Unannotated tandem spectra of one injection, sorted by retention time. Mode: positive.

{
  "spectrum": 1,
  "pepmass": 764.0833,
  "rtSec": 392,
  "MZ": [86.0988,120.9670,124.9966,164.0074,184.0733,185.0748,186.0751,187.0801,253.2596,578.5127,579.5314,601.5198,623.4987,721.4662,721.4981,734.5499,734.5661,735.5494,756.5485,762.0776],
  "h": [210,374,295,425,7964,3036,2127,305,260,393,10000,2337,7094,1419,731,369,590,251,824,496]
}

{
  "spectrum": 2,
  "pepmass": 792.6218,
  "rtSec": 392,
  "MZ": [184.0729,605.5448,606.5504,607.5552,651.5330,734.5684],
  "h": [1817,275,375,2209,10000,7932]
}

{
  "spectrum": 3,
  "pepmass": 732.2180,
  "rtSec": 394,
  "MZ": [184.0741,185.0750,589.5162,590.5217,591.5261],
  "h": [10000,497,695,2514,6275]
}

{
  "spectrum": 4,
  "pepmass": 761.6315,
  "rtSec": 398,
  "MZ": [86.0978,125.0001,184.0725,184.8566,184.9615,185.0748,496.3389,497.3424,578.5219,759.1580],
  "h": [475,1091,10000,685,633,3989,337,483,335,2368]
}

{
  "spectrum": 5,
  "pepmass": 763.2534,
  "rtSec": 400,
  "MZ": [124.9994,184.0727,185.0756,186.0769,187.0797,761.1581],
  "h": [339,10000,4039,2613,286,358]
}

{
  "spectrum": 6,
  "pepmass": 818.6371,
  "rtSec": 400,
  "MZ": [184.0722,633.5721,677.5472,760.5837,818.6277],
  "h": [1143,347,1122,10000,2161]
}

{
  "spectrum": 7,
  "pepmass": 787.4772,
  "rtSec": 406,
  "MZ": [86.0977,124.9998,184.0725,184.8563,184.9615,185.0747,504.3468,505.3457,522.3554,523.3586,604.5383,785.0914],
  "h": [447,1006,10000,559,559,3699,250,349,431,605,304,2461]
}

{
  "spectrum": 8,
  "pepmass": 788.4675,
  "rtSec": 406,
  "MZ": [86.0973,124.9999,184.0726,185.0754,186.0772,523.3560,786.0891],
  "h": [298,703,10000,5319,2893,308,1366]
}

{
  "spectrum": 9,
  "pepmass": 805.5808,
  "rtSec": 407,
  "MZ": [184.0728,445.2623,478.3419,504.3446,530.3490,577.5184,603.5157,603.5466,606.5637,619.5734,620.5701,664.4405,664.5345,666.2698,718.5343,765.4648,786.6141,786.6270,805.5738],
  "h": [153,62,71,1207,53,1897,81,242,95,255,1550,381,495,68,1093,90,65,61,10000]
}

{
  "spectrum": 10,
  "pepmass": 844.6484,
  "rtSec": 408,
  "MZ": [184.0727,786.6003,844.6517],
  "h": [1106,10000,1976]
}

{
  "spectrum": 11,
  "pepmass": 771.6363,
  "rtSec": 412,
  "MZ": [184.0726,339.2885,340.2907,341.2942,628.5369,629.5386,630.5423],
  "h": [549,265,675,482,2458,2135,10000]
}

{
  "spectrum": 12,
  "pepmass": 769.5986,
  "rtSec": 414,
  "MZ": [339.2895,340.2930,341.3055,342.3083,627.5343,628.5364],
  "h": [639,598,847,771,2106,10000]
}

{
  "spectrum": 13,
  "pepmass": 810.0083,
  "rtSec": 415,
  "MZ": [124.9981,184.0729,626.5195,791.6389],
  "h": [233,10000,261,265]
}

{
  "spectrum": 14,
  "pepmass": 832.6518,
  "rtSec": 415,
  "MZ": [184.0731,604.5365,745.5565,774.5986,832.6474],
  "h": [1185,460,371,10000,3044]
}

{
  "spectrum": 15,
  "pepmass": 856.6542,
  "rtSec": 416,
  "MZ": [184.0711,627.5428,628.5350,768.5681,769.5501,798.5974,856.6549],
  "h": [911,253,2352,205,2942,10000,4460]
}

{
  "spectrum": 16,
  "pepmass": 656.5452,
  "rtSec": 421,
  "MZ": [219.2107,227.1791,237.2210,293.2262,311.2571,385.2735,621.4851,639.4974],
  "h": [254,229,275,739,10000,3064,1361,2192]
}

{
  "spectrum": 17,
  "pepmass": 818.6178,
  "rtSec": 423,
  "MZ": [184.0720,540.5430,631.5466,633.5764,677.5461,759.5195,759.5436,760.5818,760.6561,814.6128],
  "h": [1487,224,206,6483,7403,259,207,10000,296,326]
}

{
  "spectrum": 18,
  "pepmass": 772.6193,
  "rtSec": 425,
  "MZ": [184.0728,629.5463,630.5521,631.5547],
  "h": [1219,1187,1740,10000]
}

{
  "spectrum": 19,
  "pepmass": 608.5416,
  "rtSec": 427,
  "MZ": [263.2347,283.2310,309.2402,311.2578,337.2738,339.2905,573.4885,591.4974],
  "h": [322,202,292,7197,6177,623,10000,2754]
}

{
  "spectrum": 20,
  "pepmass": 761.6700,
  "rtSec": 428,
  "MZ": [124.9995,184.0734,185.0761,186.0781,618.5550,620.5598],
  "h": [221,10000,2024,421,283,1162]
}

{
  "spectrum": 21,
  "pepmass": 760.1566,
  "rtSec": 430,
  "MZ": [125.0005,184.0730,185.0772,618.5530,619.5526],
  "h": [250,10000,494,2342,3075]
}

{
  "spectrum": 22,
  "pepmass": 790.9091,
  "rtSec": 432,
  "MZ": [86.0982,125.0005,184.0731,185.0760,186.0779,525.3740,526.3767,788.0995],
  "h": [321,830,10000,5416,3051,270,240,1238]
}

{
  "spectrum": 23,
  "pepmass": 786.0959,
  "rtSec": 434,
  "MZ": [124.9988,184.0731,185.0762,644.5666],
  "h": [276,10000,263,407]
}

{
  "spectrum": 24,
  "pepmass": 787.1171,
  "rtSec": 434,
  "MZ": [125.0011,184.0732,185.0770],
  "h": [220,10000,1081]
}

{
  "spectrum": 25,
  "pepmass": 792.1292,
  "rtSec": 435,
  "MZ": [125.0006,184.0733,185.0762,186.0779,187.0805,606.5485,651.5315,788.6154,789.6273],
  "h": [432,10000,4129,2973,488,237,556,262,351]
}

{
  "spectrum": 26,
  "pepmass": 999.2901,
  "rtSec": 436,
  "MZ": [266.9944,281.0508,282.0458,341.0164,342.0182,355.0688,356.0706,371.1031,372.1042,389.1110,429.0877,430.0888,445.1200,445.1406,446.1129,503.1096,504.1050,519.1376,814.6307,964.2443,964.2833,999.2889],
  "h": [150,476,150,398,270,1092,555,1111,787,112,766,723,506,130,399,356,396,137,721,900,237,10000]
}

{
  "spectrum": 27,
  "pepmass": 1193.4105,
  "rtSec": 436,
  "MZ": [184.0740,506.3508,627.5402,751.5239,788.6138,789.6198,790.6037,790.6550,810.5969,811.6032,811.6530,812.6196,814.6216,815.6253,1133.8533],
  "h": [954,252,242,889,10000,3114,217,228,9937,2079,308,253,1510,507,208]
}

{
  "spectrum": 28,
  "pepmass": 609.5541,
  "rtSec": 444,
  "MZ": [285.2449,286.2443,309.2433,310.2451,313.2741,314.2758,339.2901,340.2933,574.4919,592.5012],
  "h": [293,256,1667,1866,654,754,7739,10000,9839,1552]
}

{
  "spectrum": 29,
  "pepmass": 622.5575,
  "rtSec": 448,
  "MZ": [285.2443,297.2413,299.2572,311.2548,323.2554,325.2725,327.2906,337.2739,339.2880,351.2879,363.2885,365.3044,587.5018,605.5095],
  "h": [231,265,405,2094,1123,3494,219,2180,2241,1606,225,253,10000,2460]
}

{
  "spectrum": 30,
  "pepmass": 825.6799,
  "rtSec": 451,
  "MZ": [184.0727,620.5633,642.5477,682.5815,683.5828,684.5891,766.5362,807.6677,825.6716],
  "h": [2186,77,285,222,175,1105,608,156,10000]
}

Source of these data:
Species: Homo sapiens
Run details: strain: HuH-7 Lok; treatment: oleic acid 200 uM; time: 24 h; method: positive mode QTOF lipidomics; medium: delipidated serum DMEM; genotype: empty vector control; material: cultured hepatoma cells
Study: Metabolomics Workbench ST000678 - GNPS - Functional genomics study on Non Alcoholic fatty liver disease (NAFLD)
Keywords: Metabolomics Workbench, ST000678, MS analysis
Accession: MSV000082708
